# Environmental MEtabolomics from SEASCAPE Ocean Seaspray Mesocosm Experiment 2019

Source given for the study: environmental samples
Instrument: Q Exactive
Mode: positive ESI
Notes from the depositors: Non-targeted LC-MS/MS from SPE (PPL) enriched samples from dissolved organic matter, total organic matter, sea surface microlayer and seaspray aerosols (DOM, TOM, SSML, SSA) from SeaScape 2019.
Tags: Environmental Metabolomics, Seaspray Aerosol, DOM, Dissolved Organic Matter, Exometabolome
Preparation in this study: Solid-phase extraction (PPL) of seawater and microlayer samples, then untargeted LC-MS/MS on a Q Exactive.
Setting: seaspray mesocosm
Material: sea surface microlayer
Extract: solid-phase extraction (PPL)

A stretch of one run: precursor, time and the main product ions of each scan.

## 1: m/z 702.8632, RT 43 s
90.976 31
158.964 64
226.951 100

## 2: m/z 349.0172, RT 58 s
140.995 13
159.005 18
187.001 28
205.011 18
207.974 29
215.033 13
219.028 13
233.007 13
233.042 100
259.021 44
261.035 24
278.003 12
305.027 45
349.019 27

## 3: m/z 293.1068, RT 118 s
137.039 3
204.101 2
222.069 10
235.112 2
247.108 2
252.080 2
253.107 3
261.080 3
262.088 22
263.096 44
275.103 7
275.139 2
293.107 100

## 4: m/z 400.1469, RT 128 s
115.020 9
118.031 4
120.048 9
122.071 100
123.078 8
124.086 5
167.092 9
241.111 30
315.091 4
400.147 14

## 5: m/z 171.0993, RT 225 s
63.059 1
68.913 2
97.028 1
113.021 2
128.061 4
139.904 2
143.086 6
153.054 2
156.092 4
161.903 1
171.098 100

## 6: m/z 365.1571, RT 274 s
119.879 5
185.095 5
241.087 7
245.115 5
273.112 8
301.112 4
307.159 11
319.125 16
329.076 8
329.110 9
333.148 7
333.187 9
347.121 13
347.166 100

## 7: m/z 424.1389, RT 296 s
219.032 7
222.019 31
248.034 54
249.041 21
263.058 100
292.060 28
293.068 60
306.076 5
319.085 5
336.086 89
337.093 16
351.110 21
381.121 61
424.137 5

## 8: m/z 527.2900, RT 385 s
526.291 17
527.293 100

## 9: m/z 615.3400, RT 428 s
614.344 15
615.346 100

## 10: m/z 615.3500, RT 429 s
614.344 17
615.346 100

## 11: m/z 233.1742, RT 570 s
145.101 60
159.116 86
173.096 90
173.131 74
175.111 79
177.090 45
187.076 46
187.111 100
187.147 51
191.106 51
205.122 55
215.106 72
215.142 44
218.108 63

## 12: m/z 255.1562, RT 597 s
79.006 1
97.968 1
116.110 1
119.894 1
135.919 1
194.821 1
195.101 2
199.111 2
209.131 2
213.109 7
237.091 1
255.156 100

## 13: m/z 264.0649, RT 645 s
81.051 85
101.992 100
102.027 88
110.921 84
123.017 85
137.140 100
148.045 93
158.132 86
187.982 92

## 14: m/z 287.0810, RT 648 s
85.100 15
90.947 15
107.950 23
123.944 19
125.961 41
135.944 11
136.953 15
162.968 10
171.114 8
177.067 51
183.116 8
245.151 12
269.188 8
287.085 100

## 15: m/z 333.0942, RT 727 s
78.103 5
83.004 5
123.080 10
142.055 6
149.097 10
156.952 6
167.070 11
197.828 6
203.844 6
241.160 6
245.118 6
292.366 6
315.161 10
333.097 100

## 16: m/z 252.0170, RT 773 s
73.877 9
88.948 8
107.063 8
108.898 9
119.162 9
125.872 8
156.845 10
158.862 8
189.809 8
229.001 100
231.979 9
247.011 33
249.007 11

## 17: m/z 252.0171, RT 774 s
67.030 21
73.073 18
106.891 20
152.832 18
156.965 17
161.960 31
173.082 19
194.891 19
224.114 21
229.000 100
230.997 32
247.013 20

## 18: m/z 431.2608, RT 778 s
93.010 2
98.984 1
195.091 2
220.087 17
237.113 3
313.144 13
359.240 3
371.240 1
387.232 2
431.259 100

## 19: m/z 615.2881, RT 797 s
66.900 5
81.876 5
94.901 5
144.992 6
215.199 5
255.154 14
273.166 31
327.779 5
353.085 8
384.874 6
424.235 5
523.236 12
551.266 5
615.284 100

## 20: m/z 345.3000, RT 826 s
240.232 32
241.235 55
242.238 100

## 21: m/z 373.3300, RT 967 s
268.263 25
269.266 46
270.269 100

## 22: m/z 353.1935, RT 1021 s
98.089 4
112.008 4
152.807 4
175.143 4
180.203 5
210.199 4
353.193 100

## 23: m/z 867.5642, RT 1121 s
345.190 5
385.219 6
795.545 100
796.547 41
867.564 82

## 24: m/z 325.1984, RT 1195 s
54.946 3
106.884 4
147.104 3
187.789 4
206.762 3
269.133 11
275.799 3
277.111 4
325.198 100

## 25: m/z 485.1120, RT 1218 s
74.051 7
117.918 7
120.947 6
152.063 12
202.910 7
205.045 7
245.892 7
254.855 6
267.839 6
269.959 7
338.651 7
434.872 6
453.650 8
485.112 100

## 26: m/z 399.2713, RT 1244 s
57.070 6
60.963 6
75.909 5
75.994 6
83.077 6
83.085 10
94.083 5
101.096 6
159.035 5
167.856 6
181.145 6
199.073 11
352.381 6
399.271 100

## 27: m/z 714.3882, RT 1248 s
83.049 14
181.026 31
189.031 7
227.047 8
241.062 4
245.093 10
283.109 18
313.120 49
369.182 100
557.206 15
613.267 9

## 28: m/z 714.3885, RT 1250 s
83.049 12
181.026 27
189.030 8
227.047 9
245.094 9
283.109 18
313.119 50
369.182 100
557.205 18
613.265 10

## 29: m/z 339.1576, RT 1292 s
142.938 100
339.161 13

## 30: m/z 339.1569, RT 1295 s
83.085 5
142.938 100
339.159 20

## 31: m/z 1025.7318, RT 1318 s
88.921 6
92.942 6
105.883 6
106.081 5
160.841 5
170.929 11
177.065 7
438.697 5
469.271 7
606.351 6
611.517 6
749.574 6
781.725 7
1025.733 100

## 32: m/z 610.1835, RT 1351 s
91.057 85
114.073 14
149.044 22
167.055 49
221.084 21
239.095 71
268.978 30
281.049 11
285.009 85
299.061 100
303.020 34
344.975 18
355.069 59
418.995 30

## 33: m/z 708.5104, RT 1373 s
67.913 6
91.122 6
124.084 5
151.007 5
185.225 5
193.029 5
206.804 5
227.199 16
383.139 10
439.201 45
495.265 100
515.069 7
551.324 19
566.756 6

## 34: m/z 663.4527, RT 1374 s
383.140 28
439.203 80
495.265 100
496.268 4
551.327 6

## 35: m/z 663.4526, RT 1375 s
327.077 4
383.140 24
439.203 77
440.206 8
495.265 100
496.269 11
551.326 6

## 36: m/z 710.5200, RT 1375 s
227.200 47
228.203 36
229.205 13
317.997 5
384.145 5
439.199 11
440.207 42
441.210 29
495.266 22
496.269 100
497.271 99
545.104 5
552.334 17
553.333 25

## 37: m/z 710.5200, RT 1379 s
71.930 5
272.228 5
384.141 5
385.146 6
439.204 12
440.206 31
441.208 29
443.336 4
495.266 24
496.268 100
497.272 93
552.330 17
553.334 24
650.931 5

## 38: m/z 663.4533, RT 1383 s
383.140 32
439.203 85
495.265 100
551.326 8

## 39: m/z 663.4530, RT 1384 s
383.141 27
439.203 74
495.266 100
551.323 6

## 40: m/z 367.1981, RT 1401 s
69.966 3
89.950 2
124.937 22
131.836 3
134.068 3
139.994 2
142.948 13
198.241 2
205.231 3
216.251 2
223.933 3
255.073 42
367.198 100

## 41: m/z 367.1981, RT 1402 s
62.022 2
72.959 2
80.084 2
119.020 2
124.937 22
142.948 14
158.861 2
233.020 3
255.073 41
255.731 2
309.772 2
367.198 100

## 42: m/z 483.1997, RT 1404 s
116.992 16
198.965 100
231.021 7
242.954 65
268.065 7
268.923 6
269.863 7
311.090 18
327.084 82
341.933 7
355.078 32
371.075 74
381.315 6
483.199 50

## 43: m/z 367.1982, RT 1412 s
124.937 22
130.894 3
142.948 15
149.811 3
170.004 3
255.073 41
367.198 100

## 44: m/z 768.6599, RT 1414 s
83.084 7
124.039 4
126.055 32
137.838 4
348.323 4
358.307 5
376.320 100
587.127 5
768.668 14

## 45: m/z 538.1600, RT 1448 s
91.057 26
149.045 22
167.055 49
168.055 10
169.052 14
239.095 12
281.052 8
299.061 70
300.062 36
301.059 100
344.976 12
345.976 10
346.973 29
361.023 11

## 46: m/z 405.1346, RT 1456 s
115.964 99
128.000 13
131.000 12
133.974 100
143.000 15
145.016 34
155.995 21
156.990 19
161.010 10
173.047 12
211.099 15
213.931 25
231.942 25
241.110 11

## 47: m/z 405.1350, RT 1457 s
115.964 100
128.000 13
131.000 11
133.974 94
143.000 15
145.016 31
155.036 10
155.995 27
156.990 17
173.047 15
211.099 14
213.931 21
231.942 29
241.110 11

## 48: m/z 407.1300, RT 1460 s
115.964 19
117.959 94
132.995 11
133.974 17
135.970 100
144.995 11
147.011 36
157.990 19
158.986 20
163.006 11
175.042 14
213.094 15
215.926 19
233.936 30

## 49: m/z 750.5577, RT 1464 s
71.085 12
85.100 14
149.180 6
251.045 5
327.078 100
355.077 8
417.469 4
421.805 6
453.219 94
579.360 34
588.021 4
705.493 4

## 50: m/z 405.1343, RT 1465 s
115.964 100
128.000 10
133.975 91
143.000 13
145.016 33
155.036 12
155.995 22
156.990 18
161.011 11
173.047 14
211.099 14
213.931 21
231.942 25
241.109 10

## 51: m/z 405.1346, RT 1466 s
115.964 100
128.000 10
133.974 91
143.000 12
145.016 36
155.036 10
155.995 21
156.990 16
161.010 10
173.047 13
211.099 17
213.931 19
231.942 26
241.110 9

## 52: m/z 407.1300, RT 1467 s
115.964 16
117.959 100
133.974 16
135.970 90
144.995 14
147.011 33
157.032 13
157.991 20
158.986 21
163.006 11
175.042 14
213.095 12
215.926 22
233.937 32

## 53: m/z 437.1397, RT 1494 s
191.036 16
193.016 21
218.060 41
219.068 89
231.068 33
232.076 100
233.083 42
246.091 31
273.115 15
274.122 20
311.025 21
409.119 17
414.124 17
432.135 28

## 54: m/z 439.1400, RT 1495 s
195.011 22
219.067 15
220.055 42
221.063 94
232.075 15
233.063 36
234.071 100
235.079 33
248.086 26
276.118 20
313.020 25
411.115 21
416.120 16
434.130 35

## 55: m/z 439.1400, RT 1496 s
195.011 22
220.055 40
221.063 95
232.075 18
233.063 36
234.071 100
235.079 27
248.086 23
275.110 17
276.117 20
313.019 28
411.114 19
416.120 18
434.130 31

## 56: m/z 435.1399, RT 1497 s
91.054 6
267.083 4
269.099 7
285.093 5
351.072 6
367.066 12
369.081 39
379.088 4
387.092 5
389.107 40
407.118 100
412.123 28
430.134 15
435.140 4

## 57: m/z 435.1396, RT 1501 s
91.053 5
209.026 5
269.097 5
285.095 6
351.071 9
365.067 4
367.065 14
369.081 39
379.084 5
387.094 7
389.107 38
407.118 100
412.123 29
430.133 17

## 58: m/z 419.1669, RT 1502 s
225.799 4
229.235 4
235.079 5
239.880 5
296.929 5
370.276 4
373.136 15
391.146 100
409.156 39
414.160 8

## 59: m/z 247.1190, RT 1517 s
64.045 5
94.059 5
124.086 17
159.116 6
201.091 6
202.096 16
207.134 6
240.280 5
247.118 100
